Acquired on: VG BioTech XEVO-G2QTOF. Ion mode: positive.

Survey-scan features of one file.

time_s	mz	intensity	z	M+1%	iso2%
5	107.952	4.9e2	-	-	-
5	135.943	6.0e2	1	16	-
5	163.941	5.3e2	-	-	-
6	159.970	4.2e2	-	-	-
6	118.944	5.1e2	-	-	-
8	113.964	6.2e2	-	-	-
8	182.986	6.6e2	-	-	-
9	159.967	5.0e2	-	-	-
10	118.943	5.1e2	-	-	-
11	117.935	5.1e2	-	-	-
12	143.960	4.2e2	-	-	-
12	159.968	4.8e2	-	-	-
13	113.964	8.0e2	-	-	-
14	158.005	4.5e2	-	-	-
15	163.940	4.8e2	-	-	-
15	158.002	4.2e2	-	-	-
15	182.983	4.6e2	-	-	-
16	159.969	5.1e2	-	-	-
16	163.942	4.8e2	-	-	-
17	143.960	4.4e2	-	-	-
18	118.945	5.0e2	-	-	-
19	159.968	4.5e2	-	-	-
20	163.942	4.8e2	-	-	-
20	182.986	6.1e2	-	-	-
21	186.957	1.0e3	-	-	-
23	113.966	4.7e2	-	-	-
25	163.941	5.5e2	-	-	-
27	143.959	4.9e2	-	-	-
27	163.942	5.6e2	-	-	-
27	182.989	4.7e2	-	-	-
28	135.948	7.3e2	-	-	-
31	113.967	4.7e2	-	-	-
32	163.940	4.5e2	-	-	-
34	159.970	4.2e2	-	-	-
35	186.956	8.8e2	-	-	-
35	163.942	5.1e2	-	-	-
36	113.964	6.3e2	-	-	-
36	118.944	4.6e2	-	-	-
36	117.936	4.4e2	-	-	-
36	158.004	4.2e2	-	-	-
38	186.957	9.4e2	-	-	-
38	135.946	9.0e2	-	-	-
39	163.940	4.7e2	-	-	-
39	182.986	5.0e2	-	-	-
41	186.957	9.7e2	-	-	-
43	410.920	4.6e2	-	-	-
43	270.941	5.6e2	-	-	-
43	226.988	7.8e2	-	-	-
43	286.960	7.2e2	-	-	-
43	385.923	6.0e2	-	-	-
43	134.000	7.1e2	-	-	-
43	239.964	4.2e2	-	-	-
44	134.997	8.6e2	-	-	-
44	88.991	8.4e2	-	-	-
44	526.906	4.8e2	1	47	23
44	68.982	8.4e2	-	-	-
44	296.943	8.2e2	1	34	-
44	116.986	6.3e2	-	-	-
44	411.928	4.4e2	-	-	-
44	242.001	1.1e3	-	-	-
44	265.015	5.1e2	-	-	-
44	204.973	4.6e2	-	-	-
44	270.948	1.2e3	-	-	-
44	639.881	9.7e2	-	-	-
44	115.990	8.3e2	-	-	-
44	220.981	4.8e2	-	-	-
44	263.937	4.6e2	-	-	-
44	638.885	1.2e3	-	-	-
44	269.950	1.0e3	-	-	-
44	639.893	9.3e2	-	-	-
44	94.045	7.9e2	-	-	-
44	398.907	6.4e2	-	-	-
44	82.538	6.4e2	-	-	-
44	312.919	5.0e2	-	-	-
44	642.882	6.9e2	1	50	-
44	82.015	6.6e2	-	-	-
44	385.938	4.6e2	-	-	-
44	525.902	4.5e2	-	-	-
44	239.968	6.5e2	-	-	-
44	411.923	6.5e2	-	-	-
44	73.532	6.4e2	-	-	-
44	130.964	4.4e2	-	-	-
44	312.923	7.7e2	-	-	-
44	413.871	5.9e2	-	-	-
44	158.012	5.9e2	-	-	-
45	216.952	1.2e3	-	-	-
45	641.885	8.5e2	-	-	-
45	385.930	5.4e2	-	-	-
45	526.906	5.2e2	-	-	-
45	386.928	4.3e2	-	-	-
45	314.957	6.9e2	-	-	-
45	410.925	1.1e3	-	-	-
45	84.961	8.3e2	-	-	-
45	203.973	8.2e2	-	-	-
45	640.881	7.4e2	-	-	-
45	296.948	5.5e2	-	-	-
45	641.876	5.0e2	-	-	-
45	412.924	7.8e2	-	-	-
45	87.994	6.2e2	-	-	-
45	130.967	6.6e2	-	-	-
